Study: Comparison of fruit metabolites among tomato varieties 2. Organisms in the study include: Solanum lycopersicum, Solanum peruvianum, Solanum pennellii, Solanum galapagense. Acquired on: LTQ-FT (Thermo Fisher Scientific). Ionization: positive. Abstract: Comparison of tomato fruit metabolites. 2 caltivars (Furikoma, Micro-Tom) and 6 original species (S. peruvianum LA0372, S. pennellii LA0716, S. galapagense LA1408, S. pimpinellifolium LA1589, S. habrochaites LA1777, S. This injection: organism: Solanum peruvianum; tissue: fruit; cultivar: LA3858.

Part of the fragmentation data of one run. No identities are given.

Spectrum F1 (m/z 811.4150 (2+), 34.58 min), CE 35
666.143 (12), 666.986 (4), 680.179 (51), 680.934 (22), 722.718 (10), 723.416 (5), 736.772 (100), 737.468 (33), 788.317 (17), 789.026 (9), 793.638 (13), 995.429 (5), 1066.412 (7), 1164.495 (9), 1165.521 (24), 1166.509 (6), 1222.473 (8)

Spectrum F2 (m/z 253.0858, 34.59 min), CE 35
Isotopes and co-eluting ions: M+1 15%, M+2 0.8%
129.144 (5), 145.121 (4), 151.125 (100), 152.068 (7), 225.237 (15), 238.230 (7)

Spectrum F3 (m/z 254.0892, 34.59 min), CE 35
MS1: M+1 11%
129.998 (15), 151.173 (75), 152.173 (100), 168.036 (9), 185.094 (5), 186.060 (7), 197.005 (5), 198.229 (6), 226.195 (7), 236.299 (4), 239.254 (21), 240.127 (9)

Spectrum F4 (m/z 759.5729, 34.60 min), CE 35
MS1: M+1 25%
347.161 (6), 420.222 (24), 430.167 (31), 448.303 (7), 452.155 (10), 477.882 (6), 479.050 (10), 496.299 (100), 497.372 (31), 502.466 (30), 503.455 (25), 520.218 (10), 574.538 (9), 576.396 (9), 698.974 (32), 731.403 (12), 741.440 (35)

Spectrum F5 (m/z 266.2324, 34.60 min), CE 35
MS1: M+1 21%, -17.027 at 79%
166.050 (12), 167.088 (6), 174.066 (13), 202.040 (50), 237.931 (100), 249.151 (76)

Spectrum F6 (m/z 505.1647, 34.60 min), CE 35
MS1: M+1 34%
253.152 (57), 262.201 (76), 272.182 (11), 289.072 (10), 347.201 (23), 355.296 (23), 376.258 (10), 384.291 (21), 411.652 (20), 415.098 (10), 416.113 (21), 423.487 (22), 424.255 (13), 444.437 (19), 445.370 (100), 456.468 (22), 460.292 (30), 469.107 (11), 475.278 (14), 478.480 (11), 487.202 (90), 495.829 (25)

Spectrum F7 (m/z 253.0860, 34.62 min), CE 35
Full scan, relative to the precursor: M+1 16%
129.091 (8), 151.049 (100), 197.015 (11), 238.200 (14)

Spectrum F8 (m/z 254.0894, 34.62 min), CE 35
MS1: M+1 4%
105.103 (5), 130.158 (10), 150.988 (100), 152.032 (99), 153.146 (6), 180.146 (6), 197.167 (6), 226.195 (23), 239.265 (30), 240.212 (22)

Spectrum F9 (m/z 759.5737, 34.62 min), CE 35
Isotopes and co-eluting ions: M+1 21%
383.311 (4), 476.179 (13), 478.365 (65), 479.450 (27), 496.518 (66), 502.367 (100), 503.423 (75), 507.507 (10), 535.358 (6), 548.091 (10), 575.353 (10), 576.583 (25), 618.860 (13), 641.639 (7), 665.566 (9), 686.738 (14), 698.105 (11), 705.322 (5)

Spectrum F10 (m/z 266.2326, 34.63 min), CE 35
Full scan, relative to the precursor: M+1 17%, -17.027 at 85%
166.046 (9), 173.975 (5), 201.960 (42), 237.911 (69), 249.077 (100), 257.726 (5)

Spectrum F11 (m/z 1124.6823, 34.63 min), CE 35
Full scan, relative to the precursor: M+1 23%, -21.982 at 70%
995.633 (5), 1066.542 (100), 1106.699 (19)

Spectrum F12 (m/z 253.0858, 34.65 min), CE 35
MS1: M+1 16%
129.073 (9), 151.151 (100), 225.251 (8), 238.102 (8), 239.055 (8)

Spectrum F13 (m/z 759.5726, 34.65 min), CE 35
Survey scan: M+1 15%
305.174 (15), 343.106 (4), 403.233 (8), 444.467 (7), 447.505 (4), 478.526 (28), 479.206 (27), 496.460 (67), 497.325 (11), 502.240 (100), 503.496 (69), 517.514 (20), 575.665 (4), 576.817 (9), 587.904 (18), 603.000 (29), 628.472 (11), 671.210 (9), 679.086 (4), 727.776 (11)

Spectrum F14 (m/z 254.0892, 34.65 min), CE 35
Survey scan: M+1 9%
130.059 (8), 147.041 (4), 151.084 (100), 152.106 (72), 180.184 (6), 207.931 (4), 225.233 (4), 235.920 (5), 239.158 (21), 240.171 (9)

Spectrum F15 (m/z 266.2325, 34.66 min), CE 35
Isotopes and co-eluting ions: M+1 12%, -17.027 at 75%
166.104 (9), 167.095 (7), 174.079 (6), 202.034 (41), 237.997 (78), 249.061 (100), 256.854 (6), 257.730 (6)

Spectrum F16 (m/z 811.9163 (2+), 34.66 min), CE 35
666.247 (9), 667.002 (16), 680.189 (35), 680.910 (75), 722.734 (10), 723.440 (21), 728.729 (9), 736.791 (63), 737.392 (100), 738.040 (34), 788.844 (33), 789.554 (6), 794.057 (22), 794.968 (9), 802.530 (7), 1066.467 (8), 1067.485 (10), 1164.506 (12), 1165.410 (16), 1166.428 (22), 1222.571 (8), 1223.551 (12)

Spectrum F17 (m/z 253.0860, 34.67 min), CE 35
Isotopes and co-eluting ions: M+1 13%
151.143 (100), 152.188 (5), 165.093 (4), 179.134 (5), 225.284 (8), 238.010 (14), 239.158 (4)

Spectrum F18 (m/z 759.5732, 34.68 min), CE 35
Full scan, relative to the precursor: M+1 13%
310.143 (38), 328.193 (5), 334.926 (59), 336.121 (7), 341.287 (9), 345.145 (11), 442.091 (35), 478.231 (33), 479.418 (16), 496.452 (100), 497.345 (47), 502.380 (66), 503.536 (87), 520.241 (7), 574.463 (18), 575.290 (5), 587.685 (11), 597.455 (6), 727.193 (28)

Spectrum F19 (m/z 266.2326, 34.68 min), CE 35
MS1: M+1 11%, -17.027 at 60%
166.105 (11), 167.117 (7), 174.185 (8), 201.994 (66), 237.996 (100), 249.053 (65), 257.860 (9)

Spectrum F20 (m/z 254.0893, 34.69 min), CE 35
129.140 (22), 151.043 (91), 152.141 (100), 157.897 (4), 166.212 (5), 180.160 (5), 226.247 (14), 236.202 (6), 238.962 (32), 245.206 (7)

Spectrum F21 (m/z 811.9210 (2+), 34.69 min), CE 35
666.098 (7), 666.951 (13), 680.236 (27), 680.950 (45), 722.786 (4), 723.453 (17), 728.210 (5), 729.081 (4), 736.804 (45), 737.507 (100), 738.462 (5), 788.845 (17), 789.549 (8), 793.830 (12), 794.570 (7), 1066.472 (5), 1067.495 (8), 1164.520 (7), 1165.469 (12), 1166.535 (17), 1222.591 (7), 1223.661 (9)

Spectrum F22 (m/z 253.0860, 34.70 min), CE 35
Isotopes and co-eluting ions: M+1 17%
129.146 (5), 151.111 (100), 152.156 (6), 197.042 (5), 225.259 (10), 234.991 (5), 238.119 (15)

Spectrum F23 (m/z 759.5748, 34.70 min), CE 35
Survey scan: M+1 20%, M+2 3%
245.209 (10), 281.084 (15), 320.173 (4), 353.138 (5), 418.765 (24), 465.042 (14), 478.430 (100), 479.315 (12), 496.499 (89), 497.342 (9), 502.404 (52), 503.331 (68), 520.338 (22), 573.671 (17), 576.495 (23), 601.311 (8), 630.677 (9), 647.703 (19), 678.856 (15), 688.480 (16), 741.317 (38)

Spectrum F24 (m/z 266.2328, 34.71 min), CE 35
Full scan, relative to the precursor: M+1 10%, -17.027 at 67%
165.965 (5), 202.008 (31), 237.936 (52), 249.044 (100)

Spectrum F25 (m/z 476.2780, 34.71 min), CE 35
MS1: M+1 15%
335.292 (100)

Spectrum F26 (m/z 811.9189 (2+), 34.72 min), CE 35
665.961 (5), 666.976 (19), 680.054 (17), 680.936 (55), 722.531 (5), 723.382 (9), 724.071 (5), 728.607 (6), 736.597 (33), 737.442 (100), 788.838 (22), 789.613 (6), 794.150 (13), 802.717 (5), 1066.489 (5), 1067.617 (6), 1164.595 (5), 1165.767 (12), 1166.549 (13), 1167.524 (5), 1222.629 (5), 1223.522 (7)

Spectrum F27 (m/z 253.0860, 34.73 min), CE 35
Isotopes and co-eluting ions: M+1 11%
129.157 (11), 151.042 (100), 152.156 (7), 167.161 (4), 197.180 (10), 225.231 (18), 238.219 (12)

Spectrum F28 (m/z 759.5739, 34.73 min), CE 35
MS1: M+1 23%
282.351 (21), 429.914 (23), 433.130 (8), 443.007 (22), 478.651 (73), 479.504 (17), 496.298 (100), 497.447 (16), 502.016 (47), 503.273 (85), 521.607 (23), 533.218 (17), 553.578 (15), 567.749 (10), 573.077 (27), 574.462 (9), 576.747 (16), 579.118 (29), 661.690 (6)

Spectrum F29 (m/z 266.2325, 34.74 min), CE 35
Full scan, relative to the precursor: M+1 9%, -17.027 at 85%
166.042 (7), 166.997 (7), 174.033 (4), 202.054 (45), 222.977 (5), 238.074 (70), 249.118 (100), 256.851 (9), 257.731 (6)

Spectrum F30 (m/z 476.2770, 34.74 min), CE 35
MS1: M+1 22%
335.275 (100)

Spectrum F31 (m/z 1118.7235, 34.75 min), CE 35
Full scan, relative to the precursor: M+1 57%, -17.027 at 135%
356.004 (50), 485.253 (23), 792.177 (40), 807.512 (30), 938.586 (28), 956.657 (43), 992.329 (36), 1058.462 (28), 1063.216 (100), 1086.313 (60), 1088.394 (62), 1100.692 (41)

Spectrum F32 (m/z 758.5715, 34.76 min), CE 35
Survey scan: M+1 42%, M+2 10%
478.392 (7), 496.344 (100), 501.819 (7), 502.691 (19), 557.762 (25), 573.137 (4), 575.470 (5), 578.351 (18), 688.266 (21), 694.468 (12)

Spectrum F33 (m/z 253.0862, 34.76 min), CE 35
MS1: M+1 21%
151.063 (100), 152.140 (6), 225.168 (4), 235.217 (9), 238.200 (24)

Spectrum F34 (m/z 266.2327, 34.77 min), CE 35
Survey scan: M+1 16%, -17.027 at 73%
166.059 (12), 174.075 (7), 202.006 (53), 222.248 (5), 237.994 (94), 249.179 (100)

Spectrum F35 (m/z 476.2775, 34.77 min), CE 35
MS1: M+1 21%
335.228 (100), 458.193 (5)

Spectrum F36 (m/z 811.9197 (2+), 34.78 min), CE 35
666.159 (6), 667.022 (8), 680.169 (23), 680.954 (39), 722.721 (5), 723.558 (12), 736.688 (39), 737.577 (100), 789.015 (22), 793.863 (7), 794.570 (8), 802.594 (5), 1066.493 (4), 1067.534 (8), 1164.637 (6), 1165.598 (15), 1166.569 (15), 1222.455 (5), 1223.621 (7)

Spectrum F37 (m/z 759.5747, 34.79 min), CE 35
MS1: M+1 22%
281.127 (7), 341.336 (8), 342.113 (5), 467.467 (5), 478.411 (42), 496.196 (76), 496.878 (19), 502.228 (100), 503.319 (29), 505.524 (5), 521.508 (9), 535.543 (5), 587.871 (10), 715.756 (5)

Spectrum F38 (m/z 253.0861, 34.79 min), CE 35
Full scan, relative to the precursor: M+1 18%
151.082 (100), 152.059 (5), 167.067 (6), 169.177 (4), 225.183 (9), 238.116 (14), 239.197 (10)

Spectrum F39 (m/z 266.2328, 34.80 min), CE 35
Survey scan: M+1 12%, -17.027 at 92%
166.101 (13), 167.181 (11), 173.905 (7), 201.973 (57), 203.173 (4), 222.089 (4), 223.025 (6), 237.988 (100), 238.994 (7), 249.061 (67), 258.027 (5)

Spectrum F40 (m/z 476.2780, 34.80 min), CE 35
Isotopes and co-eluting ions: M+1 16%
335.260 (100), 458.209 (4)

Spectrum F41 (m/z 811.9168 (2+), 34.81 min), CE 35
666.154 (8), 666.906 (12), 680.175 (22), 680.947 (48), 722.675 (5), 723.537 (14), 736.639 (34), 737.445 (100), 788.940 (27), 794.027 (10), 1066.508 (4), 1067.519 (7), 1164.482 (5), 1165.560 (13), 1166.528 (14), 1222.771 (5), 1223.604 (8)

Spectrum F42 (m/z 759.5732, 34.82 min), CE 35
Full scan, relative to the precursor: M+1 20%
341.140 (10), 385.172 (11), 434.839 (4), 478.531 (52), 479.500 (17), 496.193 (92), 497.675 (24), 502.490 (100), 503.467 (57), 520.579 (28), 554.137 (40), 575.436 (5), 576.657 (28), 587.370 (6), 613.546 (13), 618.648 (8), 649.127 (6), 661.621 (7), 704.249 (11), 715.473 (13), 739.268 (7), 740.257 (42)

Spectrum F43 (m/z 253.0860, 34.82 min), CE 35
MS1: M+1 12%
103.054 (9), 129.111 (13), 151.103 (100), 169.211 (4), 185.187 (8), 197.146 (8), 225.171 (19), 235.266 (13), 238.162 (18), 239.146 (12)

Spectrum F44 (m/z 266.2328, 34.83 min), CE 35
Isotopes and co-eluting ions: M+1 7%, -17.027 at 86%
166.140 (7), 167.117 (6), 174.094 (8), 202.040 (40), 238.007 (61), 249.009 (100)

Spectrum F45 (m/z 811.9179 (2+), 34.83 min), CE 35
666.592 (16), 680.134 (21), 680.998 (46), 722.766 (7), 723.698 (9), 728.514 (6), 736.719 (41), 737.516 (100), 738.494 (4), 788.806 (17), 789.635 (5), 794.022 (10), 1066.517 (5), 1067.483 (5), 1164.750 (8), 1165.603 (10), 1166.547 (13), 1223.515 (6)

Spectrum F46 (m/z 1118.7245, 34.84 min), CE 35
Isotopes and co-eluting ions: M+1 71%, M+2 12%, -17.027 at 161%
583.045 (56), 718.566 (100), 881.180 (52), 1055.994 (86), 1082.262 (93), 1100.328 (54)

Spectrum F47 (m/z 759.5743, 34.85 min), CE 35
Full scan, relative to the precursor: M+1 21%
282.102 (11), 294.358 (6), 311.148 (24), 405.279 (7), 427.267 (5), 430.204 (7), 478.309 (33), 479.475 (5), 484.251 (7), 496.435 (100), 497.402 (13), 502.302 (38), 503.450 (54), 504.462 (7), 574.406 (13), 739.403 (10)

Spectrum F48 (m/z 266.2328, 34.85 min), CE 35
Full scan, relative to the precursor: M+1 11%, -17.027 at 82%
165.982 (8), 167.124 (11), 174.052 (8), 195.196 (4), 202.105 (50), 223.048 (4), 237.956 (100), 249.197 (95)

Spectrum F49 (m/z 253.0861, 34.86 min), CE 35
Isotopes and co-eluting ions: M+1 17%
129.135 (8), 151.105 (100), 152.004 (6), 197.034 (7), 225.068 (9), 235.199 (6), 238.160 (16), 239.050 (6)

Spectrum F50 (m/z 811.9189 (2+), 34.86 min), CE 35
666.116 (6), 666.843 (10), 680.231 (20), 680.997 (41), 723.274 (14), 728.574 (7), 736.658 (29), 737.567 (100), 788.826 (17), 789.465 (9), 794.265 (10), 802.788 (5), 1066.529 (8), 1067.491 (6), 1164.495 (5), 1165.646 (10), 1166.541 (16), 1167.508 (4), 1222.561 (5), 1223.585 (9)

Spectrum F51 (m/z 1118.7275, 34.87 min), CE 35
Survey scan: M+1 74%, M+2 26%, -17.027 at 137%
325.238 (51), 861.107 (18), 887.861 (57), 911.294 (49), 980.702 (100), 1005.831 (49), 1071.796 (54), 1100.584 (88)

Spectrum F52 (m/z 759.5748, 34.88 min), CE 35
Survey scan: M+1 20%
307.265 (23), 329.304 (18), 369.304 (10), 419.361 (19), 478.404 (100), 496.337 (63), 497.435 (69), 502.366 (90), 503.436 (26), 505.117 (11), 520.624 (7), 521.392 (15), 526.070 (17), 587.581 (5), 618.584 (9), 685.830 (23), 741.584 (86)

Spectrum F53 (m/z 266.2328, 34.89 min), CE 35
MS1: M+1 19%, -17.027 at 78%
166.152 (12), 167.163 (10), 174.095 (8), 202.091 (68), 223.110 (5), 237.974 (100), 249.242 (44), 256.860 (5), 257.964 (10)

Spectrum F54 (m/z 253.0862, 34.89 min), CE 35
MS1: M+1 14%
129.053 (8), 151.118 (100), 152.152 (8), 197.025 (7), 225.283 (19), 238.204 (18)

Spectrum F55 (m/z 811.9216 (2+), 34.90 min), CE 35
666.162 (5), 666.992 (9), 680.145 (24), 680.942 (45), 722.728 (4), 723.495 (8), 728.186 (4), 736.660 (23), 737.452 (100), 789.008 (27), 793.776 (7), 794.523 (9), 802.624 (5), 1066.464 (5), 1067.493 (5), 1164.538 (5), 1165.557 (12), 1166.552 (13), 1223.590 (7)

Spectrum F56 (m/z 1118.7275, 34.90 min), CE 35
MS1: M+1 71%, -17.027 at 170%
374.421 (48), 681.157 (58), 682.503 (36), 724.549 (23), 745.265 (54), 777.513 (69), 782.837 (25), 956.432 (23), 1011.130 (100), 1042.379 (56), 1100.238 (35)

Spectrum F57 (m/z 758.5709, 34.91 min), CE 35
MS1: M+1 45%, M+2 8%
308.230 (17), 419.475 (23), 478.464 (66), 496.338 (100), 502.443 (32), 570.109 (7), 573.651 (44), 575.255 (6), 617.611 (31), 740.124 (13)

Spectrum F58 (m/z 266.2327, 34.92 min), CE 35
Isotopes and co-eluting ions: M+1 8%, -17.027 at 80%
166.113 (11), 167.164 (6), 174.079 (6), 201.964 (52), 238.006 (100), 248.281 (9), 249.100 (87)

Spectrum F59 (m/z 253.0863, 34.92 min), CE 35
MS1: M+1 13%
129.141 (9), 151.030 (100), 152.166 (7), 179.126 (6), 197.250 (9), 225.167 (9), 235.079 (7), 238.182 (17), 239.276 (5)

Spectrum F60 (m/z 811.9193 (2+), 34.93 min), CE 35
666.260 (8), 666.963 (14), 680.379 (38), 681.039 (42), 722.594 (5), 723.469 (16), 728.535 (8), 736.555 (34), 737.292 (100), 737.998 (35), 789.035 (35), 794.123 (17), 794.895 (4), 802.669 (4), 996.354 (5), 1066.463 (7), 1067.456 (5), 1164.406 (5), 1165.470 (13), 1166.496 (19), 1222.564 (6), 1223.553 (10)

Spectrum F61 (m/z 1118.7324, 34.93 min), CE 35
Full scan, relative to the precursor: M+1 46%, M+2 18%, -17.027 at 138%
609.440 (31), 666.291 (23), 667.448 (29), 795.543 (92), 825.052 (19), 826.205 (60), 861.936 (100), 885.279 (35), 956.211 (52), 1057.244 (29), 1080.370 (65), 1082.368 (62), 1100.291 (67)

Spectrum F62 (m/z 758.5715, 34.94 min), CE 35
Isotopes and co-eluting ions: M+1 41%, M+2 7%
391.064 (22), 421.085 (24), 478.492 (76), 496.349 (90), 502.596 (100), 503.239 (39), 520.183 (6), 573.508 (14), 575.828 (21), 660.347 (18), 686.301 (14)

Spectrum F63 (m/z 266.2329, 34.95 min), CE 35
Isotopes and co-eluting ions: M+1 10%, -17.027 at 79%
166.087 (11), 167.096 (8), 174.041 (5), 201.981 (47), 238.001 (100), 249.129 (82)
